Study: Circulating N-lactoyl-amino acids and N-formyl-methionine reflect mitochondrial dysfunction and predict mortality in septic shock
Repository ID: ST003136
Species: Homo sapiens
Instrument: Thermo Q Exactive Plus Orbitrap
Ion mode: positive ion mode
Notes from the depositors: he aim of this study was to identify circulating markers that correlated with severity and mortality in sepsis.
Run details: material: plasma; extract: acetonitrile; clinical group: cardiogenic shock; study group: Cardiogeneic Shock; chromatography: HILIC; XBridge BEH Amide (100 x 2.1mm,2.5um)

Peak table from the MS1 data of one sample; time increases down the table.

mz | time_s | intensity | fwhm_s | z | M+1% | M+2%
754.539 | 92 | 6.5e5 | 6 | 1 | 38 | -
84.393 | 92 | 5.4e5 | 8 | - | - | -
153.068 | 92 | 4.6e5 | 7 | - | - | -
184.068 | 92 | 4.2e5 | 12 | - | - | -
193.097 | 92 | 3.7e5 | 6 | - | - | -
724.526 | 92 | 3.3e5 | 9 | - | - | -
89.615 | 92 | 3.1e5 | 6 | - | - | -
778.538 | 92 | 3.0e5 | 5 | - | - | -
90.289 | 92 | 2.0e5 | 8 | - | - | -
211.144 | 92 | 1.9e5 | 8 | - | - | -
790.539 | 92 | 1.9e5 | 8 | - | - | -
71.072 | 92 | 1.4e5 | 9 | - | - | -
744.589 | 94 | 1.4e6 | 9 | 1 | 51 | -
746.568 | 94 | 1.3e6 | 8 | 1 | 56 | 16
246.079 | 94 | 1.1e6 | 6 | - | - | -
135.101 | 94 | 7.1e5 | 9 | - | - | -
760.655 | 94 | 6.6e5 | 7 | - | - | -
590.375 | 94 | 5.7e5 | 7 | - | - | -
189.639 | 94 | 4.9e5 | 8 | 2 | 27 | -
84.060 | 94 | 4.8e5 | 7 | - | - | -
718.573 | 94 | 4.0e5 | 7 | - | - | -
634.401 | 94 | 3.4e5 | 8 | - | - | -
800.613 | 94 | 2.4e5 | 8 | - | - | -
189.890 | 94 | 2.0e5 | 8 | - | - | -
140.011 | 94 | 9.2e4 | 12 | - | - | -
147.055 | 95 | 7.6e5 | 7 | - | - | -
740.522 | 95 | 7.6e5 | 8 | 1 | 54 | -
171.066 | 95 | 6.4e5 | 6 | - | - | -
193.143 | 95 | 4.6e5 | 5 | - | - | -
742.537 | 95 | 4.6e5 | 6 | 1 | 44 | -
400.175 | 95 | 3.9e5 | 6 | - | - | -
81.393 | 95 | 3.8e5 | 7 | - | - | -
815.630 | 95 | 3.0e5 | 12 | - | - | -
177.112 | 95 | 2.4e5 | 6 | - | - | -
678.426 | 95 | 2.3e5 | 7 | - | - | -
704.523 | 95 | 2.1e5 | 9 | - | - | -
169.133 | 95 | 2.1e5 | 8 | - | - | -
716.557 | 95 | 2.0e5 | 7 | - | - | -
746.605 | 96 | 1.2e6 | 9 | 1 | 58 | 10
273.135 | 96 | 1.2e6 | 5 | - | - | -
706.537 | 96 | 9.2e5 | 6 | 1 | 44 | -
716.523 | 96 | 8.4e5 | 6 | 1 | 59 | -
416.285 | 96 | 6.9e5 | 5 | - | - | -
372.259 | 96 | 5.7e5 | 5 | - | - | -
130.065 | 96 | 5.3e5 | 9 | - | - | -
772.548 | 96 | 4.7e5 | 7 | 1 | 54 | -
159.102 | 96 | 4.2e5 | 5 | - | - | -
328.233 | 96 | 3.9e5 | 3 | - | - | -
84.731 | 96 | 3.7e5 | 8 | - | - | -
719.574 | 96 | 3.0e5 | 9 | - | - | -
194.139 | 96 | 2.9e5 | 6 | - | - | -
615.245 | 96 | 2.8e5 | 8 | - | - | -
143.107 | 96 | 2.8e5 | 7 | - | - | -
547.218 | 96 | 2.7e5 | 7 | - | - | -
822.563 | 96 | 2.5e5 | 5 | - | - | -
392.256 | 96 | 2.5e5 | 5 | - | - | -
720.588 | 96 | 2.1e5 | 8 | - | - | -
84.618 | 96 | 1.5e5 | 9 | - | - | -
81.617 | 96 | 1.2e5 | 5 | - | - | -
448.342 | 97 | 1.3e6 | 3 | - | - | -
809.649 | 97 | 1.1e6 | 6 | - | - | -
757.621 | 97 | 1.1e6 | 6 | - | - | -
727.574 | 97 | 9.0e5 | 3 | 1 | 45 | -
673.528 | 97 | 8.1e5 | 5 | 1 | 51 | -
454.389 | 97 | 7.7e5 | 3 | - | - | -
783.635 | 97 | 7.0e5 | 5 | - | - | -
582.245 | 97 | 6.7e5 | 8 | - | - | -
125.000 | 97 | 6.3e5 | 10 | - | - | -
256.300 | 97 | 6.2e5 | 6 | - | - | -
450.358 | 97 | 6.2e5 | 3 | - | - | -
98.984 | 97 | 6.0e5 | 13 | - | - | -
452.373 | 97 | 5.9e5 | 3 | - | - | -
538.483 | 97 | 4.8e5 | 3 | 1 | 31 | -
299.168 | 97 | 4.3e5 | 5 | - | - | -
78.061 | 97 | 4.1e5 | 3 | - | - | -
218.121 | 97 | 4.1e5 | 5 | - | - | -
78.285 | 97 | 3.7e5 | 5 | - | - | -
781.620 | 97 | 3.1e5 | 3 | - | - | -
715.575 | 97 | 3.1e5 | 5 | - | - | -
807.635 | 97 | 3.0e5 | 6 | - | - | -
466.299 | 97 | 2.9e5 | 6 | - | - | -
540.498 | 97 | 2.9e5 | 5 | - | - | -
802.593 | 97 | 2.7e5 | 3 | - | - | -
446.296 | 97 | 2.3e5 | 6 | - | - | -
140.071 | 97 | 2.0e5 | 6 | - | - | -
778.585 | 97 | 2.0e5 | 5 | - | - | -
87.622 | 97 | 1.6e5 | 7 | - | - | -
118.065 | 97 | 1.5e5 | 6 | - | - | -
878.698 | 97 | 1.5e5 | 20 | - | - | -
785.649 | 98 | 1.4e6 | 6 | 1 | 46 | -
500.304 | 98 | 1.3e6 | 6 | 1 | 25 | -
136.076 | 98 | 1.2e6 | 6 | - | - | -
904.590 | 98 | 8.7e5 | 5 | 1 | 52 | -
816.621 | 98 | 5.8e5 | 8 | 1 | 50 | -
627.534 | 98 | 5.2e5 | 5 | 1 | 46 | -
300.134 | 98 | 4.6e5 | 17 | - | - | -
236.071 | 98 | 3.6e5 | 5 | - | - | -
717.556 | 98 | 3.2e5 | 9 | - | - | -
316.111 | 98 | 2.8e5 | 6 | - | - | -
799.668 | 98 | 2.8e5 | 6 | - | - | -
506.360 | 98 | 2.5e5 | 7 | - | - | -
84.505 | 98 | 2.3e5 | 6 | - | - | -
717.589 | 98 | 2.3e5 | 6 | - | - | -
201.160 | 98 | 2.1e5 | 5 | - | - | -
840.622 | 98 | 1.8e5 | 9 | - | - | -
152.128 | 98 | 1.6e5 | 9 | - | - | -
109.101 | 98 | 1.2e5 | 10 | - | - | -
167.107 | 98 | 1.2e5 | 10 | - | - | -
358.243 | 98 | 1.1e5 | 8 | - | - | -
203.082 | 98 | 9.0e4 | 7 | - | - | -
482.293 | 99 | 6.4e5 | 5 | 1 | 33 | -
365.232 | 99 | 4.7e5 | 3 | - | - | -
589.302 | 99 | 3.3e5 | 6 | - | - | -
301.118 | 99 | 3.2e5 | 13 | - | - | -
130.086 | 99 | 2.8e5 | 13 | - | - | -
156.102 | 99 | 2.1e5 | 14 | - | - | -
157.083 | 99 | 1.4e5 | 9 | - | - | -
124.043 | 99 | 1.3e5 | 10 | - | - | -
166.053 | 99 | 1.2e5 | 9 | - | - | -
95.085 | 99 | 1.1e5 | 15 | - | - | -
249.097 | 100 | 1.1e6 | 15 | - | - | -
392.279 | 100 | 8.9e5 | 6 | 1 | 27 | -
285.124 | 100 | 7.9e5 | 18 | - | - | -
550.387 | 100 | 6.3e5 | 6 | 1 | 32 | -
300.217 | 100 | 4.2e5 | 7 | - | - | -
179.128 | 100 | 4.1e5 | 13 | - | - | -
132.102 | 100 | 3.8e5 | 12 | - | - | -
572.371 | 100 | 3.4e5 | 5 | - | - | -
200.997 | 100 | 2.2e5 | 55 | - | - | -
85.028 | 100 | 2.2e5 | 9 | - | - | -
203.055 | 100 | 1.9e5 | 4 | - | - | -
649.990 | 100 | 1.6e5 | 4 | - | - | -
139.003 | 100 | 1.6e5 | 6 | - | - | -
382.295 | 100 | 1.2e5 | 6 | - | - | -
257.140 | 100 | 1.0e5 | 12 | - | - | -
158.118 | 100 | 9.5e4 | 9 | - | - | -
164.071 | 100 | 9.1e4 | 9 | - | - | -
570.356 | 102 | 8.7e5 | 6 | 1 | 30 | -
548.370 | 102 | 4.6e5 | 5 | - | - | -
271.242 | 102 | 3.8e5 | 6 | - | - | -
72.081 | 102 | 3.6e5 | 54 | - | - | -
104.106 | 102 | 2.5e5 | 6 | - | - | -
538.387 | 102 | 1.9e5 | 5 | - | - | -
466.329 | 102 | 1.7e5 | 5 | - | - | -
536.371 | 102 | 1.5e5 | 5 | - | - | -
356.279 | 103 | 1.4e6 | 5 | - | - | -
542.323 | 103 | 1.3e6 | 6 | 1 | 25 | -
580.409 | 103 | 3.5e5 | 4 | - | - | -
438.297 | 103 | 3.4e5 | 4 | - | - | -
582.424 | 103 | 2.3e5 | 5 | - | - | -
466.353 | 103 | 2.3e5 | 5 | - | - | -
806.469 | 103 | 2.3e5 | 5 | - | - | -
444.369 | 103 | 2.1e5 | 4 | - | - | -
416.264 | 103 | 1.7e5 | 5 | - | - | -
804.455 | 103 | 1.6e5 | 4 | - | - | -
845.656 | 103 | 1.1e5 | 8 | - | - | -
602.393 | 103 | 1.0e5 | 8 | - | - | -
508.376 | 104 | 1.3e6 | 5 | 1 | 32 | -
508.340 | 104 | 5.2e5 | 6 | - | - | -
442.352 | 104 | 4.5e5 | 6 | - | - | -
780.455 | 104 | 4.1e5 | 6 | 1 | 63 | -
578.391 | 104 | 3.1e5 | 5 | - | - | -
302.215 | 104 | 3.0e5 | 5 | - | - | -
124.083 | 104 | 2.9e5 | 6 | - | - | -
528.309 | 104 | 2.6e5 | 5 | - | - | -
478.329 | 104 | 2.4e5 | 5 | - | - | -
81.045 | 104 | 1.2e5 | 187 | - | - | -
101.072 | 104 | 9.5e4 | 7 | - | - | -
85.040 | 104 | 9.1e4 | 6 | - | - | -
175.060 | 104 | 7.1e4 | 14 | - | - | -
991.672 | 105 | 1.4e6 | 6 | 1 | 52 | 15
554.393 | 105 | 1.2e6 | 6 | 1 | 36 | -
416.316 | 105 | 7.0e5 | 6 | 1 | 26 | -
102.091 | 105 | 5.1e5 | 74 | - | - | -
534.295 | 105 | 3.1e5 | 6 | 1 | 32 | -
440.337 | 105 | 2.4e5 | 6 | - | - | -
139.988 | 105 | 6.8e4 | 23 | - | - | -
480.309 | 106 | 1.3e6 | 7 | 1 | 31 | -
482.360 | 106 | 8.3e5 | 6 | 1 | 35 | -
166.050 | 106 | 2.6e5 | 12 | - | - | -
195.113 | 106 | 2.3e5 | 11 | - | - | -
146.980 | 106 | 2.1e5 | 27 | - | - | -
111.055 | 106 | 1.3e5 | 18 | - | - | -
242.113 | 106 | 1.3e5 | 11 | - | - | -
146.060 | 106 | 9.9e4 | 14 | - | - | -
329.671 | 106 | 8.4e4 | 7 | - | - | -
228.232 | 106 | 5.5e4 | 17 | - | - | -
201.077 | 107 | 1.0e6 | 8 | 1 | 13 | -
192.105 | 107 | 7.9e5 | 13 | 1 | 8 | -
330.264 | 107 | 2.9e5 | 6 | - | - | -
844.653 | 107 | 1.5e5 | 15 | - | - | -
138.074 | 107 | 1.2e5 | 19 | - | - | -
416.337 | 107 | 1.2e5 | 8 | - | - | -
500.276 | 107 | 1.0e5 | 6 | - | - | -
900.800 | 107 | 8.8e4 | 22 | - | - | -
157.076 | 107 | 8.1e4 | 18 | - | - | -
784.638 | 107 | 6.8e4 | 9 | - | - | -
294.154 | 109 | 4.6e5 | 12 | - | - | -
202.109 | 109 | 3.6e5 | 9 | 1 | 18 | -
128.107 | 109 | 3.3e5 | 15 | - | - | -
245.103 | 109 | 2.1e5 | 27 | - | - | -
199.140 | 109 | 1.5e5 | 5 | - | - | -
139.087 | 109 | 1.4e5 | 17 | - | - | -
145.076 | 109 | 1.2e5 | 16 | - | - | -
257.043 | 109 | 1.1e5 | 11 | - | - | -
214.072 | 109 | 1.1e5 | 12 | - | - | -
787.661 | 109 | 1.1e5 | 11 | - | - | -
214.143 | 109 | 9.8e4 | 14 | - | - | -
717.588 | 109 | 9.3e4 | 6 | - | - | -
732.300 | 109 | 8.1e4 | 6 | - | - | -
314.147 | 109 | 7.4e4 | 48 | - | - | -
468.308 | 110 | 8.0e5 | 7 | 1 | 24 | -
454.292 | 110 | 7.9e5 | 7 | 1 | 20 | -
500.304 | 110 | 7.1e5 | 7 | - | - | -
171.066 | 110 | 6.1e5 | 13 | 1 | 11 | -
179.118 | 110 | 4.7e5 | 12 | - | - | -
904.590 | 110 | 3.6e5 | 6 | - | - | -
144.102 | 110 | 3.6e5 | 8 | - | - | -
422.326 | 110 | 3.2e5 | 6 | 1 | 41 | -
82.065 | 110 | 2.7e5 | 6 | - | - | -
157.050 | 110 | 2.4e5 | 18 | - | - | -
414.321 | 110 | 2.4e5 | 9 | - | - | -
673.528 | 110 | 1.8e5 | 7 | - | - | -
99.532 | 110 | 1.4e5 | 8 | - | - | -
100.624 | 110 | 1.3e5 | 7 | - | - | -
298.155 | 110 | 8.8e4 | 6 | - | - | -
725.556 | 110 | 8.6e4 | 17 | - | - | -
903.819 | 110 | 6.9e4 | 17 | - | - | -
256.263 | 110 | 5.6e4 | 14 | - | - | -
86.060 | 111 | 1.4e6 | 11 | - | - | -
141.102 | 111 | 7.9e5 | 12 | 1 | 10 | -
396.311 | 111 | 4.9e5 | 7 | 1 | 32 | -
218.092 | 111 | 4.8e5 | 14 | 1 | 17 | -
230.084 | 111 | 4.8e5 | 9 | 1 | 13 | -
482.294 | 111 | 3.8e5 | 7 | 1 | 25 | -
676.546 | 111 | 3.0e5 | 7 | - | - | -
187.144 | 111 | 3.0e5 | 11 | - | - | -
271.079 | 111 | 2.0e5 | 11 | - | - | -
876.798 | 111 | 1.2e5 | 29 | 1 | 67 | -
590.304 | 111 | 1.0e5 | 20 | - | - | -
476.276 | 111 | 9.5e4 | 5 | - | - | -
303.109 | 111 | 8.6e4 | 15 | - | - | -
166.032 | 111 | 8.6e4 | 19 | - | - | -
149.071 | 111 | 8.3e4 | 14 | - | - | -
200.141 | 111 | 8.3e4 | 5 | - | - | -
138.091 | 111 | 5.6e4 | 6 | - | - | -
394.295 | 112 | 6.1e5 | 8 | - | - | -
372.311 | 112 | 5.9e5 | 8 | 1 | 30 | -
225.999 | 112 | 5.7e5 | 19 | - | - | -
358.295 | 112 | 4.1e5 | 20 | 1 | 23 | -
122.058 | 112 | 3.0e5 | 10 | - | - | -
233.103 | 112 | 2.5e5 | 10 | - | - | -
540.365 | 112 | 1.6e5 | 5 | - | - | -
346.156 | 112 | 1.6e5 | 12 | - | - | -
330.246 | 112 | 1.3e5 | 6 | - | - | -
349.140 | 112 | 1.1e5 | 18 | - | - | -
372.301 | 112 | 1.1e5 | 14 | - | - | -
717.554 | 112 | 9.7e4 | 7 | - | - | -
413.309 | 112 | 7.8e4 | 10 | - | - | -
172.097 | 112 | 6.0e4 | 39 | - | - | -
173.071 | 113 | 2.1e5 | 33 | - | - | -
875.788 | 113 | 9.2e4 | 30 | - | - | -
872.769 | 113 | 7.7e4 | 10 | - | - | -
115.095 | 115 | 9.0e4 | 18 | - | - | -
101.073 | 116 | 1.2e6 | 6 | - | - | -
178.090 | 116 | 7.3e5 | 12 | - | - | -
141.066 | 116 | 1.1e5 | 13 | - | - | -
902.815 | 116 | 9.0e4 | 28 | - | - | -
115.050 | 116 | 9.0e4 | 18 | - | - | -
223.148 | 116 | 7.6e4 | 6 | - | - | -
162.058 | 116 | 6.9e4 | 7 | - | - | -
605.237 | 116 | 6.7e4 | 20 | - | - | -
160.079 | 116 | 6.5e4 | 6 | - | - | -
227.995 | 116 | 6.2e4 | 13 | - | - | -
169.097 | 116 | 5.7e4 | 12 | - | - | -
133.101 | 117 | 1.3e6 | 14 | 1 | 13 | -
215.110 | 117 | 4.1e5 | 14 | - | - | -
270.127 | 117 | 3.7e5 | 13 | 1 | 14 | -
278.178 | 117 | 3.1e5 | 14 | - | - | -
190.090 | 117 | 3.0e5 | 13 | - | - | -
247.065 | 117 | 2.3e5 | 14 | - | - | -
105.070 | 117 | 1.4e5 | 12 | - | - | -
224.061 | 117 | 1.4e5 | 12 | - | - | -
874.784 | 117 | 1.2e5 | 32 | - | - | -
208.057 | 117 | 1.1e5 | 14 | - | - | -
132.068 | 117 | 1.1e5 | 16 | - | - | -
240.152 | 117 | 8.1e4 | 10 | - | - | -
188.128 | 117 | 7.2e4 | 10 | - | - | -
85.040 | 117 | 6.2e4 | 80 | - | - | -
227.002 | 117 | 5.7e4 | 7 | - | - | -
175.087 | 118 | 1.0e6 | 13 | 1 | 12 | -
223.053 | 118 | 6.2e5 | 18 | - | - | -
158.060 | 118 | 1.3e5 | 13 | - | - | -
76.076 | 118 | 1.2e5 | 11 | - | - | -
233.121 | 118 | 9.9e4 | 12 | - | - | -
142.086 | 118 | 9.7e4 | 22 | - | - | -
690.562 | 118 | 5.8e4 | 10 | - | - | -
146.071 | 119 | 2.6e5 | 12 | - | - | -
98.060 | 119 | 1.6e5 | 18 | - | - | -
240.181 | 119 | 1.5e5 | 11 | - | - | -
96.044 | 119 | 1.4e5 | 12 | - | - | -
327.201 | 119 | 1.2e5 | 13 | - | - | -
259.119 | 119 | 1.2e5 | 16 | - | - | -
284.207 | 119 | 8.9e4 | 12 | - | - | -
132.044 | 119 | 8.8e4 | 8 | - | - | -
562.327 | 119 | 8.8e4 | 24 | - | - | -
522.287 | 119 | 8.2e4 | 17 | - | - | -
302.244 | 119 | 7.5e4 | 17 | - | - | -
199.180 | 119 | 6.8e4 | 40 | - | - | -
191.082 | 119 | 6.5e4 | 19 | - | - | -
313.154 | 119 | 5.9e4 | 44 | - | - | -
255.103 | 119 | 5.5e4 | 7 | - | - | -
388.254 | 121 | 1.2e6 | 16 | 1 | 19 | -
344.228 | 121 | 1.1e6 | 14 | 1 | 16 | -
195.123 | 121 | 9.7e5 | 11 | 1 | 8 | -
476.306 | 121 | 9.3e5 | 16 | 1 | 27 | -
300.202 | 121 | 7.4e5 | 13 | 1 | 16 | -
239.149 | 121 | 7.3e5 | 12 | - | - | -
564.359 | 121 | 5.4e5 | 19 | - | - | -
188.139 | 121 | 3.4e5 | 11 | - | - | -
283.175 | 121 | 3.3e5 | 12 | - | - | -
256.175 | 121 | 3.0e5 | 11 | - | - | -
569.343 | 121 | 3.0e5 | 26 | - | - | -
283.122 | 121 | 2.3e5 | 11 | - | - | -
227.175 | 121 | 1.2e5 | 12 | - | - | -
300.090 | 121 | 1.1e5 | 22 | - | - | -
298.097 | 121 | 1.1e5 | 13 | - | - | -
252.116 | 121 | 9.2e4 | 14 | - | - | -
291.174 | 121 | 8.6e4 | 11 | - | - | -
171.113 | 121 | 8.5e4 | 13 | - | - | -
184.170 | 121 | 7.0e4 | 8 | - | - | -
732.302 | 121 | 6.3e4 | 28 | - | - | -
212.149 | 121 | 5.5e4 | 10 | - | - | -
125.107 | 122 | 1.4e6 | 12 | - | - | -
432.280 | 122 | 1.1e6 | 16 | 1 | 22 | -
199.001 | 122 | 5.8e5 | 55 | - | - | -
244.191 | 122 | 5.7e5 | 19 | 1 | 17 | -
216.069 | 122 | 5.2e5 | 13 | - | - | -
608.385 | 122 | 4.0e5 | 19 | 1 | 31 | -
165.066 | 122 | 3.1e5 | 12 | - | - | -
258.218 | 122 | 2.9e5 | 13 | - | - | -
652.411 | 122 | 2.2e5 | 22 | - | - | -
289.248 | 122 | 2.0e5 | 18 | - | - | -
223.084 | 122 | 2.0e5 | 12 | - | - | -
206.139 | 122 | 1.5e5 | 12 | - | - | -
196.154 | 122 | 1.5e5 | 10 | - | - | -
201.135 | 122 | 1.2e5 | 7 | - | - | -
208.114 | 122 | 1.1e5 | 12 | - | - | -
328.232 | 122 | 8.4e4 | 14 | - | - | -
205.086 | 122 | 5.9e4 | 73 | - | - | -
371.228 | 122 | 5.5e4 | 5 | - | - | -
151.097 | 123 | 8.7e5 | 11 | 1 | 8 | -
589.302 | 123 | 2.1e5 | 14 | - | - | -
167.118 | 123 | 8.6e4 | 12 | - | - | -
357.283 | 123 | 8.5e4 | 25 | - | - | -
266.173 | 123 | 7.8e4 | 16 | - | - | -
116.107 | 123 | 7.5e4 | 72 | - | - | -
224.057 | 123 | 7.2e4 | 13 | - | - | -
247.083 | 123 | 6.9e4 | 10 | - | - | -
628.538 | 123 | 5.8e4 | 5 | - | - | -
411.094 | 123 | 5.7e4 | 10 | - | - | -
230.186 | 124 | 1.1e6 | 13 | 1 | 11 | -
168.123 | 124 | 2.5e5 | 11 | - | - | -
89.060 | 124 | 1.4e5 | 13 | - | - | -
348.722 | 124 | 7.3e4 | 14 | - | - | -
337.142 | 124 | 6.6e4 | 35 | - | - | -
207.110 | 125 | 1.1e6 | 13 | - | - | -
143.118 | 125 | 7.1e5 | 12 | - | - | -
185.120 | 125 | 4.2e5 | 12 | - | - | -
186.126 | 125 | 3.9e5 | 12 | - | - | -
345.283 | 125 | 3.4e5 | 24 | - | - | -
79.021 | 125 | 1.5e5 | 8 | - | - | -
126.111 | 125 | 1.3e5 | 11 | - | - | -
185.213 | 125 | 8.4e4 | 11 | - | - | -
804.455 | 125 | 7.9e4 | 11 | - | - | -
478.312 | 125 | 6.5e4 | 7 | - | - | -
225.075 | 125 | 6.1e4 | 11 | - | - | -
173.129 | 127 | 5.7e5 | 13 | 1 | 9 | -
226.180 | 127 | 4.9e5 | 19 | 1 | 17 | -
401.262 | 127 | 3.0e5 | 22 | 2 | 39 | -
251.175 | 127 | 2.9e5 | 16 | 1 | 20 | -
161.082 | 127 | 2.9e5 | 13 | - | - | -
170.081 | 127 | 2.3e5 | 11 | - | - | -
780.456 | 127 | 1.6e5 | 13 | 1 | 47 | -
696.437 | 127 | 1.6e5 | 22 | 1 | 48 | -
565.362 | 127 | 1.5e5 | 19 | - | - | -
185.140 | 127 | 1.3e5 | 8 | - | - | -
303.170 | 127 | 8.8e4 | 13 | - | - | -
202.144 | 127 | 7.2e4 | 19 | - | - | -
124.897 | 127 | 5.8e4 | 13 | - | - | -
230.085 | 128 | 1.2e6 | 13 | - | - | -
333.144 | 128 | 2.3e5 | 23 | - | - | -
137.063 | 128 | 2.1e5 | 12 | - | - | -
167.094 | 128 | 1.5e5 | 11 | - | - | -
676.005 | 128 | 1.3e5 | 28 | - | - | -
379.750 | 128 | 1.2e5 | 22 | - | - | -
256.264 | 128 | 5.6e4 | 8 | - | - | -
880.590 | 128 | 5.4e4 | 10 | - | - | -
330.029 | 128 | 5.4e4 | 8 | - | - | -
75.055 | 129 | 8.4e5 | 8 | - | - | -
